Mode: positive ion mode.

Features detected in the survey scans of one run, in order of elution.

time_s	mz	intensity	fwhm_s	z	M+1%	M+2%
968	686.634	7.3e1	4	-	-	-
968	706.681	7.0e1	3	-	-	-
968	457.338	6.5e1	4	-	-	-
968	102.086	5.7e1	4	-	-	-
968	582.459	5.6e1	7	-	-	-
968	420.344	4.9e1	6	-	-	-
968	282.275	4.3e1	8	-	-	-
968	402.289	4.3e1	7	-	-	-
968	660.616	1.4e2	6	-	-	-
968	490.423	1.2e2	42	-	-	-
968	584.485	1.1e2	3	-	-	-
968	555.554	1.1e2	12	-	-	-
968	659.596	9.2e1	6	-	-	-
968	515.418	8.6e1	5	-	-	-
968	583.473	8.4e1	7	-	-	-
968	528.537	8.0e1	17	-	-	-
968	637.627	7.8e1	6	-	-	-
968	186.984	6.7e1	8	-	-	-
968	660.472	6.5e1	6	-	-	-
968	434.356	5.6e1	5	-	-	-
969	424.362	1.4e2	18	-	-	-
969	702.524	1.2e2	13	-	-	-
969	573.491	1.1e2	7	-	-	-
969	470.457	9.7e1	6	-	-	-
969	652.649	8.6e1	7	-	-	-
969	659.497	8.3e1	15	-	-	-
969	500.403	7.9e1	12	-	-	-
969	616.438	7.1e1	7	-	-	-
969	597.600	5.9e1	5	-	-	-
969	684.518	5.1e1	6	-	-	-
969	385.284	4.9e1	6	-	-	-
969	352.298	4.8e1	4	-	-	-
969	812.508	4.7e1	4	-	-	-
969	412.382	4.4e1	9	-	-	-
969	533.463	1.3e2	4	-	-	-
969	843.506	1.2e2	6	1	57	-
969	468.369	9.7e1	4	-	-	-
969	462.395	9.4e1	11	-	-	-
969	649.614	9.3e1	6	-	-	-
969	696.615	7.0e1	12	-	-	-
